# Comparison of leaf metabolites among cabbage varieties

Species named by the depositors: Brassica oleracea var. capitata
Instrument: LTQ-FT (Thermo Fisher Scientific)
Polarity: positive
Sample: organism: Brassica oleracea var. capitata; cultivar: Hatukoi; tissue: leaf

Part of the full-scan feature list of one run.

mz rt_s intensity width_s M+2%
728.487 2821 1.3e4 59 -
856.505 2821 9.3e3 39 -
810.454 2821 9.3e3 87 -
1121.639 2821 8.2e3 18 -
381.035 2823 4.5e4 19 -
541.281 2823 3.2e4 10 -
784.586 2823 2.3e4 188 -
266.232 2823 2.0e4 14 -
711.512 2823 1.4e4 65 -
725.475 2823 1.0e4 41 -
1101.767 2825 1.2e4 82 -
1123.534 2825 9.7e3 22 -
381.035 2829 4.6e4 22 -
855.502 2829 2.5e4 123 -
235.185 2829 1.1e4 67 -
1102.637 2829 9.9e3 30 -
1125.725 2829 9.1e3 16 -
1140.582 2829 8.5e3 30 -
824.525 2829 7.7e3 21 -
1495.757 2831 1.6e4 14 -
376.021 2831 1.4e4 14 -
711.527 2831 9.1e3 67 -
1118.764 2833 1.3e4 54 -
730.529 2833 1.2e4 55 -
378.049 2833 8.2e3 35 -
308.000 2835 3.2e4 28 -
266.232 2835 1.7e4 10 -
327.271 2837 2.4e4 22 -
1118.793 2837 9.8e3 38 -
1115.848 2837 9.6e3 30 -
540.928 2837 8.6e3 20 -
756.554 2839 3.9e4 122 -
378.018 2839 1.4e4 36 -
686.470 2841 1.0e4 61 -
1495.769 2843 1.7e4 127 -
540.937 2843 1.1e4 12 -
1123.716 2845 3.9e4 32 -
702.537 2845 7.3e3 28 -
710.471 2847 9.4e3 45 -
380.037 2849 2.6e4 14 -
705.526 2849 1.6e4 51 -
537.149 2849 1.4e4 72 -
810.456 2849 7.2e3 14 -
308.000 2851 3.5e4 43 -
266.232 2851 1.7e4 20 -
425.266 2851 1.3e4 28 -
687.467 2853 7.0e3 35 -
309.997 2855 2.7e4 30 -
327.271 2855 2.6e4 29 -
1104.705 2855 1.4e4 24 -
723.460 2855 1.2e4 60 -
1102.618 2855 8.2e3 32 -
556.173 2857 1.8e4 138 -
733.476 2857 1.1e4 14 -
379.047 2857 1.1e4 64 -
524.371 2859 1.5e4 21 -
712.457 2859 1.3e4 28 -
712.516 2859 7.4e3 24 -
310.310 2861 1.8e4 31 -
1101.632 2861 1.6e4 42 -
470.357 2861 1.5e4 143 -
1119.767 2861 9.9e3 38 -
378.049 2861 8.5e3 29 -
708.438 2861 7.5e3 20 -
554.176 2863 5.3e4 291 -
634.452 2863 1.7e4 21 -
726.326 2863 1.0e4 174 -
541.616 2863 7.2e3 10 -
1124.722 2865 3.2e4 55 -
715.455 2865 2.6e4 172 -
685.466 2867 1.8e4 51 -
345.282 2867 1.5e4 30 -
1321.780 2867 8.3e3 12 -
698.448 2869 1.0e4 21 -
1060.512 2871 1.1e4 60 -
730.540 2871 1.1e4 10 -
630.191 2871 1.1e4 10 -
575.503 2873 1.9e4 51 -
235.174 2873 1.4e4 59 -
540.592 2873 9.1e3 28 -
713.513 2875 1.5e4 34 -
353.268 2877 3.8e4 13 -
382.029 2877 3.3e4 54 -
702.473 2877 1.2e4 44 -
223.528 2877 9.6e3 23 -
1325.844 2877 8.7e3 17 -
551.853 2880 1.6e4 41 -
724.455 2880 1.5e4 68 -
1125.726 2880 1.3e4 15 -
728.509 2880 1.0e4 25 -
495.114 2882 3.1e4 91 -
1125.607 2882 1.4e4 17 -
723.436 2882 9.7e3 13 -
266.232 2884 2.0e4 31 -
376.021 2884 2.0e4 49 -
1102.637 2884 1.2e4 73 -
235.186 2884 1.1e4 13 -
541.281 2886 1.9e4 19 -
377.046 2886 1.3e4 38 -
818.914 2886 1.2e4 23 -
672.468 2886 8.6e3 19 -
1102.767 2886 8.2e3 23 -
811.401 2888 1.5e4 91 -
309.998 2890 2.3e4 8 -
223.524 2890 1.1e4 13 -
480.158 2890 9.2e3 25 -
717.557 2892 1.4e4 11 -
1062.509 2894 1.1e4 19 -
1124.722 2896 2.8e4 23 -
555.175 2896 2.1e4 62 -
1101.633 2896 1.5e4 49 -
600.507 2896 8.7e3 33 -
711.513 2896 8.4e3 36 -
732.466 2896 7.2e3 17 -
621.272 2899 1.0e4 21 -
725.473 2899 8.9e3 68 -
266.232 2901 2.0e4 53 -
629.194 2901 1.6e4 78 -
716.510 2901 1.1e4 67 -
1428.058 2901 9.4e3 29 -
519.138 2901 9.1e3 38 -
716.597 2903 1.5e4 50 -
381.035 2905 4.3e4 53 -
309.998 2905 3.2e4 23 -
718.574 2905 2.6e4 50 -
463.131 2905 1.6e4 35 -
855.504 2905 1.0e4 19 -
1296.771 2905 9.4e3 17 -
683.465 2905 9.0e3 11 -
342.732 2905 9.0e3 19 -
709.449 2905 8.5e3 51 -
716.584 2907 2.1e4 50 -
1316.744 2907 1.7e4 44 -
810.437 2907 1.1e4 81 -
716.458 2907 1.0e4 37 -
345.282 2909 1.4e4 23 -
1118.764 2909 1.2e4 91 -
235.186 2909 9.6e3 25 -
702.536 2909 7.6e3 57 -
1107.683 2909 7.5e3 19 -
308.000 2911 3.4e4 25 -
703.212 2911 1.1e4 23 -
1325.845 2911 9.4e3 14 -
1000.784 2911 8.1e3 16 -
1141.866 2911 7.3e3 37 -
1147.760 2913 9.1e3 12 -
237.187 2915 7.8e3 34 -
327.271 2917 2.3e4 27 -
732.481 2917 2.0e4 114 -
698.448 2917 1.0e4 12 -
704.523 2919 3.1e4 244 -
723.460 2919 1.2e4 35 -
1140.621 2919 7.9e3 18 -
713.512 2921 1.3e4 65 -
1139.733 2921 7.6e3 38 -
610.273 2923 1.2e4 31 -
1139.695 2923 1.2e4 16 -
1318.762 2923 1.2e4 16 -
717.528 2923 1.1e4 16 -
611.168 2923 8.9e3 22 -
311.995 2923 8.5e3 53 -
308.000 2925 3.0e4 18 -
1062.508 2925 1.4e4 22 -
1220.781 2925 7.9e3 12 -
376.051 2925 7.0e3 103 -
381.035 2927 4.6e4 33 -
382.029 2927 3.2e4 24 -
641.271 2927 1.1e4 43 -
1134.748 2927 1.1e4 49 -
776.233 2927 9.4e3 60 -
1102.774 2927 8.9e3 39 -
1086.530 2927 8.1e3 22 -
711.529 2927 7.6e3 20 -
309.999 2929 1.8e4 10 -
712.487 2929 1.4e4 49 -
726.493 2929 9.8e3 18 -
1114.734 2929 9.1e3 24 -
716.553 2929 7.9e3 16 -
1140.701 2929 7.5e3 14 -
378.018 2931 1.7e4 12 -
623.286 2931 1.3e4 26 -
1060.512 2931 9.9e3 30 -
1153.656 2931 7.2e3 12 -
382.029 2933 3.4e4 35 -
327.271 2933 2.4e4 26 -
376.022 2933 2.0e4 18 -
235.186 2933 1.2e4 16 -
1146.756 2933 1.1e4 30 -
609.238 2933 1.0e4 45 -
1119.769 2933 9.0e3 47 -
309.997 2935 2.6e4 33 -
541.281 2935 2.1e4 49 -
1124.538 2935 7.9e3 28 -
724.455 2939 7.3e3 29 -
380.041 2941 2.1e4 85 -
818.413 2941 1.4e4 77 -
1036.777 2941 9.8e3 12 -
742.539 2941 9.2e3 15 -
1119.653 2945 1.8e4 223 -
826.560 2945 1.7e4 73 -
725.475 2945 1.2e4 13 -
711.482 2945 1.0e4 36 -
709.448 2947 1.1e4 23 -
1102.615 2947 1.1e4 71 -
1139.575 2949 1.4e4 227 -
730.536 2949 7.2e3 25 -
308.000 2953 3.2e4 31 -
235.165 2953 1.1e4 47 -
729.447 2953 9.4e3 23 -
345.282 2955 1.4e4 52 -
756.551 2957 1.1e4 13 -
1134.750 2957 8.9e3 11 -
495.114 2958 3.2e4 132 -
493.117 2958 2.6e4 163 -
378.018 2960 1.4e4 12 -
699.497 2960 1.1e4 21 -
1136.831 2960 8.2e3 10 -
541.281 2962 1.5e4 25 -
1146.754 2962 8.7e3 21 -
309.997 2964 3.0e4 12 -
1085.693 2964 1.3e4 82 -
608.268 2964 1.3e4 29 -
1296.774 2964 1.2e4 15 -
1107.672 2964 1.0e4 17 -
537.149 2966 1.2e4 74 -
1140.580 2966 9.5e3 61 -
1101.615 2968 1.5e4 25 -
630.191 2970 1.0e4 15 -
376.051 2970 7.9e3 31 -
1040.809 2970 7.3e3 21 -
765.495 2972 1.5e4 31 -
235.186 2972 9.0e3 15 -
1019.751 2974 1.9e4 73 -
376.022 2974 1.7e4 15 -
378.018 2974 1.5e4 12 -
747.468 2974 9.6e3 27 -
1119.767 2974 8.9e3 10 -
1124.799 2974 7.4e3 17 -
308.000 2976 3.5e4 14 -
599.409 2976 1.1e4 21 -
747.522 2976 8.8e3 16 -
1120.657 2976 7.3e3 10 -
309.997 2978 2.9e4 12 -
1218.777 2978 2.9e4 128 -
626.478 2978 1.8e4 21 -
785.460 2978 1.3e4 27 -
1134.745 2978 1.1e4 10 -
600.506 2978 8.4e3 14 -
769.487 2980 4.9e4 27 -
828.576 2980 2.4e4 226 -
864.584 2980 1.9e4 16 -
1124.533 2980 1.5e4 40 -
1449.005 2980 9.5e3 19 -
1107.679 2980 9.3e3 14 -
764.492 2982 3.0e4 31 -
764.515 2982 2.6e4 29 -
585.472 2982 1.2e4 16 -
729.495 2982 1.0e4 18 -
764.568 2982 1.0e4 23 -
1083.688 2984 4.4e4 264 -
308.000 2984 2.9e4 8 -
1355.780 2984 2.8e4 33 49
585.429 2984 1.6e4 25 -
641.271 2984 1.2e4 19 -
817.557 2984 9.3e3 14 -
1139.849 2984 8.8e3 25 -
567.441 2984 7.5e3 14 -
1183.666 2986 1.8e4 31 -
266.232 2987 1.4e4 15 -
1063.512 2987 9.7e3 63 -
1022.769 2987 7.8e3 18 -
767.541 2987 7.3e3 14 -
541.281 2989 1.5e4 10 -
811.402 2989 1.2e4 44 -
1318.756 2989 1.0e4 37 -
818.913 2991 9.3e3 10 -
381.035 2993 4.8e4 23 -
1125.613 2995 1.8e4 25 -
380.023 2995 1.6e4 9 -
1122.536 2995 1.6e4 29 -
249.206 2995 1.3e4 31 -
595.472 2995 9.4e3 77 -
555.175 2995 9.2e3 15 -
1138.842 2995 8.2e3 15 -
237.187 2995 7.2e3 29 -
379.046 2997 1.4e4 38 -
1020.754 2997 1.3e4 94 -
1147.758 2997 1.2e4 21 -
379.029 2997 1.2e4 19 -
699.497 2997 1.0e4 32 -
725.474 2997 7.6e3 25 -
610.211 2999 8.0e3 27 -
308.005 2999 7.0e3 13 -
1140.863 3001 1.6e4 104 -
615.405 3001 1.1e4 23 -
740.523 3003 1.5e4 59 -
733.475 3005 9.5e3 23 -
308.000 3006 3.7e4 27 -
1101.613 3006 1.4e4 25 -
1134.747 3006 1.2e4 59 -
1318.757 3006 1.1e4 12 -
430.371 3006 1.1e4 77 -
1136.830 3006 9.1e3 21 -
711.462 3006 8.6e3 17 -
712.463 3006 8.3e3 15 -
702.474 3006 7.7e3 46 -
810.958 3006 7.0e3 25 -
693.449 3008 1.0e4 15 -
1141.866 3010 1.4e4 46 -
1125.763 3010 8.2e3 34 -
1036.779 3010 7.7e3 27 -
1139.584 3010 7.6e3 17 -
1115.849 3012 2.1e4 70 -
378.018 3012 1.5e4 12 -
727.510 3012 1.5e4 36 -
630.192 3014 1.1e4 44 -
223.520 3014 9.9e3 55 -
810.457 3014 8.8e3 17 -
810.939 3014 7.6e3 21 -
1100.714 3016 3.4e4 243 -
1101.768 3016 1.3e4 38 -
1140.701 3016 8.6e3 29 -
742.538 3016 7.0e3 11 -
308.000 3018 3.9e4 21 -
1104.708 3018 1.4e4 110 -
1107.676 3018 1.1e4 27 -
540.605 3018 8.6e3 21 -
723.458 3018 7.8e3 11 -
1441.034 3020 1.5e4 17 -
782.571 3020 1.2e4 42 -
1119.768 3020 9.6e3 30 -
717.526 3020 7.7e3 15 -
223.516 3020 7.1e3 19 -
733.530 3022 1.9e4 13 -
1340.839 3022 1.4e4 32 -
223.523 3022 1.0e4 13 -
832.534 3022 9.9e3 27 -
1464.123 3024 1.5e4 15 -
1220.783 3024 1.2e4 15 -
1440.025 3024 9.9e3 19 -
803.563 3026 1.5e4 144 -
732.593 3028 2.8e4 25 -
1118.764 3028 1.4e4 15 -
266.233 3028 1.4e4 29 -
658.510 3028 8.5e3 15 -
730.529 3028 7.9e3 21 -
1101.633 3029 1.7e4 86 -
1443.053 3029 1.6e4 31 -
829.580 3029 1.0e4 36 -
1114.727 3029 1.0e4 32 -
758.535 3029 8.0e3 51 -
758.570 3031 4.5e4 103 -
802.560 3031 3.0e4 108 -
1114.846 3031 2.2e4 202 -
1417.037 3031 1.4e4 29 86
1146.754 3031 1.3e4 19 -
818.414 3031 1.1e4 8 -
768.527 3031 7.4e3 37 -
754.545 3033 1.0e4 17 -
1136.831 3033 8.8e3 46 -
628.195 3035 5.2e4 360 -
308.000 3035 4.1e4 25 -
811.401 3035 1.2e4 32 -
751.536 3035 1.1e4 21 -
871.598 3035 7.8e3 17 -
726.330 3035 7.7e3 30 -
730.539 3037 1.2e4 54 -
709.449 3037 7.8e3 36 -
590.486 3039 1.0e4 26 -
768.548 3039 9.0e3 24 -
769.530 3039 7.7e3 20 -
768.563 3041 4.6e4 37 -
1117.866 3041 1.0e4 11 -
1101.558 3041 8.3e3 50 -
1139.568 3043 1.0e4 29 -
723.459 3043 9.9e3 17 -
733.476 3043 7.9e3 20 -
309.998 3045 3.0e4 57 -
759.573 3045 2.0e4 79 -
1122.646 3045 1.4e4 26 -
717.526 3045 1.2e4 59 -
782.559 3045 1.0e4 35 -
871.551 3045 7.3e3 9 -
589.483 3047 2.4e4 33 -
726.480 3047 1.2e4 20 -
630.192 3047 1.2e4 17 -
1038.794 3047 1.0e4 19 -
1101.613 3048 1.4e4 35 -
1310.052 3048 1.0e4 42 -
781.558 3050 4.1e4 75 -
999.784 3050 1.4e4 95 -
1318.758 3050 1.4e4 58 -
930.616 3050 1.2e4 16 -
1321.778 3050 1.1e4 20 -
1139.732 3050 8.7e3 77 -
780.575 3050 7.9e3 27 -
1125.613 3052 1.5e4 39 -
711.461 3052 7.9e3 20 -
818.414 3054 1.4e4 37 -
1021.768 3054 1.3e4 54 -
